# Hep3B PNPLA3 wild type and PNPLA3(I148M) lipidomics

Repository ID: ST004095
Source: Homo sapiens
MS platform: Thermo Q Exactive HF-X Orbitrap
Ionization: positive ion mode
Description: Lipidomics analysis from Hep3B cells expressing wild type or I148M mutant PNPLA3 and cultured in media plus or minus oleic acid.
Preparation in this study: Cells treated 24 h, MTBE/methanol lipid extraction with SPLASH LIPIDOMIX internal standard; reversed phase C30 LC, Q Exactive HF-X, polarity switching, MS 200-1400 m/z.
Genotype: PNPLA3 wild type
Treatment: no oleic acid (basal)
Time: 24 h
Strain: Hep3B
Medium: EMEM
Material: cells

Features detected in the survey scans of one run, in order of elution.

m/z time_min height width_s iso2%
820.5099 15.80 2.1e6 13 -
939.8467 15.80 1.5e6 8 -
814.5962 15.80 1.3e6 14 -
836.1700 15.80 1.1e6 9 -
203.4172 15.80 8.7e5 14 -
904.6580 15.80 8.5e5 10 -
813.8260 15.80 7.6e5 9 -
813.2666 15.80 5.9e5 9 -
898.6404 15.80 5.7e5 14 -
806.9402 15.81 2.0e6 13 -
821.5245 15.81 1.2e6 11 -
446.8324 15.81 8.6e5 12 -
1444.2046 15.81 7.8e5 5 -
917.6821 15.81 7.4e5 14 -
813.5166 15.81 5.8e5 11 -
796.5838 15.83 1.1e6 7 -
426.3192 15.83 9.4e5 15 -
633.5801 15.83 8.4e5 8 -
940.8535 15.84 9.0e5 9 -
826.6766 15.84 8.0e5 6 -
1369.1844 15.84 6.0e5 4 95
800.6162 15.86 3.8e6 14 -
353.3048 15.86 7.1e5 7 -
1122.7874 15.88 4.9e6 6 23
848.6155 15.88 3.1e6 6 -
652.5877 15.88 2.1e6 6 -
748.5843 15.88 2.0e6 7 15
631.5270 15.88 1.5e6 12 -
626.5715 15.88 1.3e6 10 -
1139.8125 15.88 9.2e5 6 -
1251.1188 15.88 6.3e5 6 -
664.6351 15.89 3.5e6 6 -
658.5507 15.89 2.3e6 5 -
657.5432 15.89 1.7e6 7 -
1277.1329 15.89 9.0e5 3 -
584.5760 15.89 8.6e5 5 -
673.5188 15.89 7.4e5 6 -
1355.8770 15.89 6.6e5 6 -
1262.1713 15.89 6.6e5 3 -
339.2892 15.89 6.1e5 8 -
664.5875 15.90 2.9e6 6 -
669.5433 15.90 2.1e6 5 10
1225.1004 15.90 7.6e5 3 -
1144.7707 15.90 6.6e5 6 -
600.5559 15.90 5.9e5 5 -
327.2893 15.90 5.5e5 5 -
604.6018 15.92 3.8e6 6 11
605.5114 15.92 1.2e6 5 -
822.6209 15.92 1.1e6 4 -
690.6034 15.92 1.1e6 7 -
685.5166 15.92 7.9e5 6 -
695.5591 15.93 8.6e5 6 -
214.3452 15.93 6.8e5 12 -
632.5308 15.93 5.8e5 12 -
1178.8132 15.95 6.6e5 6 -
647.5008 15.95 6.0e5 12 -
825.6578 15.96 2.4e6 16 -
717.6128 15.96 9.1e5 115 -
872.6130 15.96 7.0e5 7 -
812.6644 15.96 6.0e5 13 -
850.6311 15.98 7.2e6 7 -
839.6333 15.98 1.0e6 26 -
819.6543 15.98 1.0e6 21 -
716.6199 15.98 1.0e6 6 -
824.6525 16.01 4.7e6 17 -
794.1680 16.01 9.3e5 10 -
818.6536 16.03 3.2e6 29 -
838.6298 16.03 2.0e6 24 -
851.6753 16.03 1.1e6 21 -
864.6468 16.03 1.1e6 22 -
877.6403 16.03 8.4e5 13 -
876.6470 16.03 6.1e5 9 -
871.6227 16.03 5.8e5 14 -
781.2468 16.05 8.3e5 15 -
806.6060 16.07 7.8e5 7 -
839.7003 16.08 3.0e6 20 18
850.6692 16.08 2.3e6 20 -
920.6368 16.08 5.5e5 12 -
812.6149 16.10 1.2e6 19 -
615.5803 16.11 1.1e6 12 -
1144.3464 16.13 1.8e6 5 94
1339.8829 16.14 5.1e6 6 31
1356.9090 16.14 2.5e6 7 36
678.6507 16.14 2.1e6 6 -
1361.8645 16.14 1.6e6 6 36
672.5682 16.14 7.6e5 6 -
1442.4015 16.16 6.3e6 5 -
616.6034 16.16 6.0e6 6 14
593.5979 16.16 4.9e6 12 -
892.6790 16.16 2.8e6 19 19
1469.4129 16.16 7.5e5 4 -
960.7348 16.16 6.4e5 7 -
810.6827 16.19 4.7e6 5 24
1152.7983 16.19 3.3e6 6 26
832.6637 16.19 3.1e6 5 23
846.5953 16.19 1.1e6 5 -
630.6180 16.19 6.9e5 5 -
792.6725 16.20 1.8e6 6 23
721.5777 16.20 5.9e5 6 -
695.5581 16.22 8.7e5 5 -
716.6220 16.22 6.4e5 6 -
1162.8181 16.23 1.3e6 5 36
690.6032 16.23 9.0e5 5 -
1309.2174 16.25 1.3e6 8 85
1028.9183 16.25 1.0e6 32 -
1308.2174 16.25 8.6e5 8 -
771.6099 16.25 7.6e5 14 -
669.5430 16.26 1.2e6 5 -
664.5877 16.26 9.1e5 6 -
868.6785 16.29 1.6e6 36 -
903.6530 16.29 6.0e5 11 -
1309.8726 16.29 5.5e5 4 -
707.4910 16.31 8.0e5 30 -
813.5944 16.31 7.0e5 6 -
800.6564 16.31 5.8e5 13 -
986.8853 16.32 7.0e5 59 -
824.6976 16.32 6.6e5 5 -
590.5869 16.34 3.1e6 10 12
630.5796 16.34 2.9e6 7 13
766.6555 16.34 1.2e6 11 -
682.6116 16.34 1.0e6 4 -
794.6417 16.34 6.8e5 20 -
642.6190 16.34 6.5e5 5 -
786.6832 16.34 5.5e5 5 -
608.5977 16.35 2.7e6 10 13
660.6295 16.35 9.9e5 5 -
740.6398 16.35 8.4e5 11 -
652.6345 16.35 6.0e5 8 -
800.6161 16.37 1.3e6 8 -
1279.3345 16.37 7.7e5 6 106
1022.3051 16.37 6.9e5 4 -
896.6375 16.37 6.6e5 17 -
214.3428 16.38 6.3e5 29 -
1278.3325 16.38 5.9e5 4 -
572.5763 16.39 6.9e5 7 -
866.6629 16.41 1.3e6 18 -
990.7450 16.41 9.3e5 8 -
721.5771 16.41 6.6e5 6 -
939.8487 16.42 4.0e6 7 20
716.6203 16.42 8.0e5 6 -
956.8745 16.42 6.8e5 7 -
919.8796 16.44 6.8e5 9 -
852.6439 16.44 6.4e5 9 -
847.6250 16.45 8.2e5 15 -
1153.8296 16.47 6.2e6 6 26
1294.1118 16.47 3.9e6 4 34
1270.1032 16.47 1.6e6 12 -
367.3206 16.48 6.2e6 6 -
1158.7848 16.48 4.0e6 6 28
1320.1276 16.48 1.8e6 4 44
632.6336 16.48 1.7e6 6 13
1118.7920 16.48 1.5e6 6 23
832.6214 16.48 1.2e6 7 -
814.6395 16.48 1.1e6 12 -
869.6823 16.48 8.7e5 35 -
814.6205 16.48 6.1e5 7 -
1289.1578 16.48 5.5e5 4 -
687.5328 16.50 4.7e6 5 14
631.5657 16.50 3.6e6 5 12
693.6138 16.50 6.6e5 4 -
649.5776 16.50 6.3e5 5 -
1268.0965 16.51 3.8e6 12 -
648.6284 16.51 2.2e6 6 -
630.6182 16.51 1.8e6 5 -
670.6079 16.51 9.9e5 4 -
790.6870 16.53 5.1e6 12 6
846.6222 16.53 1.5e6 17 -
678.6508 16.53 6.8e5 6 -
616.6028 16.54 7.0e6 5 25
579.5346 16.54 6.2e6 5 9
1216.0654 16.54 6.1e6 5 38
313.2735 16.54 5.2e6 9 -
635.5012 16.54 3.6e6 6 13
780.6712 16.54 3.6e6 5 14
830.7074 16.54 2.8e6 6 17
656.5954 16.54 2.6e6 6 -
820.6627 16.54 2.4e6 7 14
1211.1098 16.54 1.5e6 4 37
1253.1332 16.54 7.0e5 4 -
965.8636 16.54 6.5e5 8 -
1232.0392 16.54 5.5e5 4 -
339.2893 16.56 6.5e6 8 -
1242.0812 16.56 6.1e6 5 35
1237.1258 16.56 1.9e6 4 34
1263.1414 16.56 9.6e5 8 35
854.7076 16.56 8.5e5 5 -
1293.8783 16.56 7.9e5 4 -
1258.0555 16.56 7.2e5 5 40
605.5503 16.57 5.8e6 5 10
661.5167 16.57 4.6e6 12 15
623.5613 16.57 6.1e5 6 -
1516.4206 16.63 4.2e6 6 -
758.6062 16.63 1.0e6 10 -
826.6311 16.63 1.0e6 6 -
1543.4324 16.63 7.2e5 5 -
1517.4214 16.65 6.3e6 6 96
697.5741 16.65 6.3e5 7 -
692.6176 16.66 6.7e5 7 -
602.5849 16.66 6.0e5 5 -
580.6027 16.68 3.5e6 5 8
707.4911 16.68 6.8e5 111 -
850.6307 16.69 8.9e5 6 28
684.6509 16.69 7.8e5 5 -
622.6133 16.69 5.7e5 5 -
826.6688 16.69 5.5e5 42 -
1318.2329 16.71 5.9e6 5 42
1296.2502 16.71 1.9e6 5 49
1218.3660 16.71 1.4e6 5 -
856.6784 16.71 6.6e5 13 -
706.6820 16.71 5.6e5 5 -
974.7502 16.72 4.5e6 5 17
686.5851 16.72 4.0e6 6 16
612.6080 16.72 2.3e6 5 15
264.2685 16.72 1.2e6 5 -
654.6126 16.72 8.1e5 5 -
830.6625 16.72 7.3e5 34 -
676.6719 16.72 6.3e5 6 -
996.7324 16.72 5.4e5 5 -
654.6420 16.74 7.2e5 7 -
823.6665 16.77 2.7e6 15 -
808.6216 16.77 2.2e6 6 11
989.8618 16.77 2.0e6 6 22
838.6312 16.77 1.4e6 7 28
986.9137 16.77 7.4e5 4 -
947.9115 16.78 3.9e6 6 25
1011.9171 16.78 2.8e6 6 -
829.6968 16.78 1.7e6 6 -
810.6822 16.78 1.3e6 4 -
384.3256 16.78 8.4e5 219 -
760.6215 16.81 6.8e5 7 -
902.8172 16.84 1.5e6 4 -
876.8016 16.84 9.8e5 5 -
838.7123 16.86 3.2e6 6 15
628.5994 16.86 2.2e6 5 -
860.6945 16.86 9.2e5 6 -
820.7040 16.86 7.3e5 6 -
986.8828 16.86 5.7e5 29 -
684.6118 16.88 1.4e6 149 -
650.6569 16.88 1.4e6 5 -
586.5922 16.88 1.3e6 5 -
666.6520 16.89 5.5e6 6 9
660.5691 16.89 2.0e6 6 11
1266.2022 16.89 1.6e6 5 43
264.2685 16.89 6.6e5 4 -
634.6136 16.89 5.5e5 6 -
697.6617 16.91 6.2e5 8 -
674.6453 16.92 9.9e5 6 -
696.6261 16.92 7.9e5 6 -
714.6891 16.92 6.8e5 8 -
656.6341 16.92 6.1e5 7 -
1102.8046 16.92 5.7e5 13 -
729.6603 16.95 2.8e6 232 -
828.6475 16.97 1.7e6 9 -
747.6649 16.97 7.4e5 148 -
1096.3240 16.97 7.3e5 6 59
217.1046 16.97 7.1e5 47 -
892.6801 16.97 6.9e5 17 -
1095.3226 16.97 6.2e5 6 -
1027.9114 16.98 1.2e6 44 -
800.6504 16.98 6.8e5 20 -
745.6567 17.00 6.2e6 150 -
636.6290 17.00 1.3e6 5 -
662.6443 17.00 5.7e5 6 -
607.6215 17.01 6.1e5 5 -
768.6716 17.04 5.7e5 8 -
1590.4396 17.06 3.8e6 5 -
876.6470 17.06 3.5e6 5 30
751.5637 17.06 8.3e5 7 -
725.6098 17.06 8.0e5 40 -
698.6089 17.06 7.6e5 6 -
703.5673 17.06 7.3e5 6 -
773.6205 17.06 5.7e5 8 -
571.4610 17.07 7.1e5 305 -
856.7349 17.07 6.4e5 4 -
614.6226 17.09 7.3e5 5 -
1625.3889 17.09 6.1e5 4 -
654.6381 17.10 1.3e6 6 -
863.6989 17.10 7.1e5 22 -
780.6255 17.10 6.0e5 5 -
1318.2329 17.12 3.1e6 5 44
686.5851 17.12 2.7e6 6 19
612.6079 17.12 1.7e6 5 -
1296.2517 17.12 8.6e5 4 -
722.6099 17.12 7.3e5 14 -
262.2528 17.12 5.5e5 5 -
877.6905 17.16 6.0e5 24 -
1292.3856 17.20 8.6e5 5 -
662.6446 17.24 2.5e6 5 16
684.6246 17.24 2.4e6 4 -
644.6345 17.24 2.4e6 5 17
624.6287 17.24 1.7e6 6 -
727.5639 17.24 1.4e6 14 14
876.6855 17.24 1.0e6 27 -
706.6817 17.24 8.1e5 5 -
749.6188 17.24 6.6e5 12 -
844.6794 17.25 5.9e6 24 40
776.6533 17.25 1.9e6 18 12
646.6105 17.25 7.4e5 5 -
870.6945 17.27 5.0e6 16 20
874.6262 17.29 7.3e5 5 -
815.7713 17.30 1.6e6 12 -
808.9321 17.32 1.2e6 14 -
650.6421 17.32 9.7e5 6 -
797.6900 17.32 7.1e5 14 -
823.5691 17.32 5.8e5 14 -
203.9213 17.32 5.5e5 14 -
878.6611 17.33 1.3e6 5 23
822.5524 17.33 1.1e6 8 -
973.6585 17.33 7.2e5 14 -
821.7095 17.33 7.1e5 14 -
899.6511 17.33 6.3e5 11 -
918.6934 17.33 6.2e5 12 -
809.9224 17.33 6.2e5 14 -
1428.3701 17.33 5.8e5 4 -
838.1842 17.33 5.8e5 7 -
984.9061 17.34 4.8e6 5 29
1011.9174 17.34 4.3e6 6 36
989.8616 17.34 3.3e6 6 27
905.6702 17.34 9.5e5 14 -
1026.9454 17.34 6.3e5 7 -
947.9116 17.36 6.0e6 6 20
852.6848 17.36 3.2e6 22 17
802.6319 17.36 2.9e6 7 18
815.6090 17.36 1.4e6 10 -
920.7086 17.36 1.1e6 14 -
698.6086 17.36 9.4e5 11 -
803.6725 17.36 6.0e5 15 -
703.5673 17.38 1.6e6 8 19
725.6130 17.38 1.0e6 22 -
668.6559 17.38 1.0e6 5 -
696.5931 17.38 8.7e5 6 -
369.3516 17.39 2.1e6 6 -
701.5489 17.39 1.0e6 6 -
1664.4593 17.41 2.8e6 5 -
1164.8338 17.41 1.5e6 6 32
1692.4700 17.41 6.1e5 5 -
680.6668 17.42 3.2e6 7 -
828.6460 17.43 1.4e6 6 27
878.7000 17.43 7.2e5 31 -
674.5837 17.45 1.3e6 8 -
624.6284 17.45 8.3e5 5 -
1294.2329 17.45 5.5e5 5 46
1155.3265 17.47 6.8e6 5 -
214.3413 17.47 6.4e5 6 -
1171.3438 17.47 6.1e5 5 -
818.6629 17.48 1.7e6 22 -
1288.1123 17.50 2.3e6 5 32
1310.1681 17.50 2.1e6 6 78
673.5743 17.50 1.9e6 6 -
1246.1626 17.51 2.5e6 6 44
694.6344 17.51 1.7e6 6 12
600.6082 17.51 1.1e6 7 -
395.3525 17.51 5.7e5 5 -
730.6598 17.53 1.1e6 139 -
640.6006 17.53 6.8e5 4 -
848.6910 17.53 5.4e5 10 -
269.2263 17.54 2.8e6 7 -
826.7135 17.54 1.2e6 8 -
819.6667 17.54 9.7e5 22 -
383.3307 17.55 6.8e5 5 -
823.6768 17.57 1.5e6 33 -
724.6596 17.57 7.3e5 5 -
995.9113 17.57 6.5e5 6 -
1366.4037 17.58 7.0e5 5 -
634.6499 17.60 5.0e6 5 12
656.6319 17.60 1.2e6 5 -
678.6886 17.60 7.2e5 5 -
642.6032 17.62 1.0e6 5 -
647.5588 17.63 1.8e6 7 -
673.5743 17.63 1.5e6 5 -
662.6446 17.63 1.3e6 5 -
644.6344 17.63 9.6e5 5 -
725.6559 17.63 6.3e5 8 -
822.6736 17.65 2.7e6 34 -
854.6596 17.65 9.9e5 7 19
894.6941 17.66 1.5e6 17 -
676.6604 17.69 5.8e6 6 12
698.6427 17.69 4.7e6 6 12
658.6497 17.69 4.0e6 6 16
720.6979 17.69 1.1e6 6 -
608.6342 17.72 6.8e6 5 11
1739.4787 17.72 3.2e6 4 -
1738.4785 17.72 1.8e6 5 -
630.6163 17.72 1.5e6 6 -
652.6743 17.72 7.9e5 5 -
1766.4919 17.72 5.5e5 4 -
638.6469 17.77 1.0e6 6 -
736.6448 17.77 6.0e5 12 -
1030.8052 17.79 1.1e6 11 25
577.5187 17.79 6.7e5 15 -
1056.8204 17.80 8.1e5 10 25
271.1515 17.82 1.3e6 133 -
1229.3455 17.88 6.6e6 5 -
214.3403 17.88 6.4e5 6 -
1322.2642 17.90 7.3e6 4 50
1300.2821 17.90 4.4e6 4 38
678.6872 17.90 1.5e6 4 -
656.6281 17.90 1.4e6 5 -
496.4208 17.90 1.1e6 311 -
383.3305 17.90 9.7e5 7 -
